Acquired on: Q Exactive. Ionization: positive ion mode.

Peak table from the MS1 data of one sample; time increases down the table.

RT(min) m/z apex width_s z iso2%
19.19 366.821 2.7e5 11 - -
19.19 324.829 1.4e5 12 - -
19.19 444.770 1.4e5 11 - -
19.19 160.894 1.2e5 20 - -
19.19 510.742 1.2e5 11 - -
19.19 428.821 1.2e5 12 - -
19.19 512.805 9.2e4 11 - -
19.19 574.804 8.7e4 11 - -
19.19 488.760 8.7e4 11 - -
19.19 612.760 7.6e4 9 - -
19.19 284.876 6.4e4 12 - -
19.19 390.801 6.1e4 11 - -
19.19 243.980 5.7e4 38 - -
19.19 696.741 5.6e4 9 - -
19.19 550.760 5.6e4 11 - -
19.19 368.819 5.2e4 12 - -
19.19 632.679 5.1e4 8 - -
19.19 446.768 4.4e4 8 - -
19.19 718.723 4.4e4 6 - -
19.21 202.892 2.5e5 15 - -
19.21 404.777 2.3e5 14 - -
19.21 80.954 1.8e5 21 - -
19.21 244.883 1.3e5 15 - -
19.21 466.778 1.0e5 12 - -
19.21 528.779 9.3e4 12 - -
19.21 164.898 9.1e4 23 - -
19.21 526.716 8.8e4 11 - -
19.21 566.733 5.9e4 14 - -
19.21 734.698 4.7e4 11 - -
19.21 712.715 4.4e4 11 - -
19.21 650.716 4.4e4 9 - -
19.24 340.803 1.2e5 18 - -
19.24 628.734 8.5e4 12 - -
19.24 590.778 8.5e4 12 - -
19.24 247.166 7.5e4 69 - -
19.24 406.775 5.7e4 12 - -
19.24 750.670 5.2e4 9 - -
19.24 306.883 4.5e4 15 - -
19.26 338.805 4.4e5 17 - -
19.26 344.839 2.1e5 14 - -
19.26 444.795 1.9e5 15 - -
19.26 420.751 1.5e5 25 - -
19.26 606.753 9.7e4 20 - -
19.26 644.708 9.6e4 20 1 44
19.26 460.744 9.4e4 15 - -
19.26 482.752 9.4e4 15 - -
19.26 160.907 8.1e4 21 - -
19.26 384.793 7.7e4 17 - -
19.26 542.690 7.1e4 17 - -
19.26 313.143 6.6e4 65 - -
19.26 504.734 6.2e4 12 - -
19.26 608.751 5.2e4 15 - -
19.26 202.180 5.2e4 65 - -
19.26 228.232 5.1e4 69 - -
19.26 115.050 4.5e4 69 - -
19.29 260.857 4.5e5 22 - -
19.29 382.795 3.1e5 17 - -
19.29 360.813 2.7e5 22 - -
19.29 544.753 1.1e5 22 - -
19.29 160.896 1.1e5 18 - -
19.29 160.908 1.1e5 25 - -
19.29 262.855 8.4e4 22 - -
19.29 322.857 8.2e4 22 - -
19.29 362.811 7.7e4 20 - -
19.29 728.690 6.9e4 17 - -
19.29 462.768 6.7e4 20 - -
19.29 422.749 6.3e4 28 - -
19.29 160.955 5.5e4 14 - -
19.29 766.644 5.4e4 12 - -
19.29 302.809 5.1e4 20 - -
19.29 666.690 4.9e4 12 - -
19.29 422.813 4.8e4 17 - -
19.29 546.751 4.7e4 12 - -
19.29 184.073 4.7e4 68 - -
19.29 828.646 4.6e4 9 - -
19.31 460.770 1.9e5 28 - -
19.31 138.920 1.7e5 23 - -
19.31 582.708 6.1e4 31 - -
19.31 558.663 5.8e4 32 - -
19.31 682.662 5.5e4 31 - -
19.31 160.847 4.9e4 18 - -
19.34 234.840 1.5e5 20 - -
19.34 356.777 1.2e5 25 - -
19.34 176.883 1.0e5 20 - -
19.34 520.708 6.7e4 29 - -
19.34 598.682 6.3e4 26 - -
19.34 522.770 5.2e4 22 - -
19.34 176.813 4.8e4 15 - -
19.36 354.779 3.3e5 25 - -
19.36 398.769 2.4e5 25 - -
19.36 170.096 1.0e5 79 - -
19.36 536.682 4.9e4 26 - -
19.36 562.724 4.8e4 29 - -
19.36 492.691 4.4e4 23 - -
19.39 276.831 5.6e5 18 - -
19.39 232.841 4.7e5 20 - -
19.39 376.787 2.9e5 18 - -
19.39 180.871 2.4e5 22 - -
19.39 278.829 1.6e5 18 - -
19.39 370.753 1.6e5 17 - -
19.39 176.867 1.2e5 14 - -
19.39 560.726 1.2e5 26 - -
19.39 436.725 1.1e5 29 - -
19.39 622.726 1.0e5 26 - -
19.39 378.785 9.7e4 23 - -
19.39 660.682 9.4e4 29 1 54
19.39 400.767 8.0e4 20 - -
19.39 251.185 7.8e4 69 - -
19.39 498.726 7.5e4 25 - -
19.39 476.718 6.9e4 28 - -
19.39 176.882 6.9e4 20 - -
19.39 638.700 6.8e4 23 - -
19.39 172.919 6.4e4 29 - -
19.39 576.700 6.4e4 26 - -
19.39 372.751 6.3e4 23 - -
19.39 176.886 5.9e4 12 - -
19.39 438.723 5.9e4 17 - -
19.39 744.664 5.8e4 32 - -
19.39 416.741 5.8e4 22 - -
19.39 624.724 5.6e4 28 - -
19.39 94.926 4.6e4 26 - -
19.42 476.744 1.2e5 25 - -
19.42 195.123 6.6e4 72 - -
19.42 438.788 6.3e4 18 - -
19.42 254.865 5.4e4 22 - -
19.44 414.743 1.3e5 22 - -
19.44 338.831 1.2e5 20 - -
19.47 250.051 3.7e5 42 - -
19.47 760.636 5.8e4 23 - -
19.47 782.619 5.6e4 31 - -
19.47 478.742 5.5e4 22 - -
19.47 676.654 4.5e4 22 - -
19.49 429.239 5.3e4 35 - -
19.52 194.118 6.4e4 63 - -
19.54 184.920 3.7e5 6 - -
19.54 306.858 2.6e5 8 - -
19.54 388.803 1.1e5 9 - -
19.54 268.863 1.1e5 8 - -
19.54 444.770 6.7e4 8 - -
19.60 279.159 1.2e5 88 - -
19.62 193.143 4.5e4 66 - -
19.62 291.640 4.4e4 34 - -
19.67 172.133 1.2e5 68 1 -
19.80 144.982 3.5e5 14 - -
19.80 244.190 4.9e4 66 - -
19.83 428.796 5.5e4 14 - -
19.88 194.085 4.9e4 39 - -
19.91 388.803 7.9e4 14 - -
19.93 266.865 3.1e5 17 - -
19.93 350.848 4.9e4 14 - -
19.96 239.139 1.3e5 60 1 -
19.96 228.196 1.1e5 87 - -
19.96 123.040 9.1e4 57 - -
19.96 214.091 6.1e4 60 - -
19.98 276.195 1.4e5 73 - -
19.98 143.040 1.3e5 31 - -
19.98 164.067 1.1e5 51 - -
19.98 104.071 6.4e4 69 - -
19.98 197.017 5.9e4 16 - -
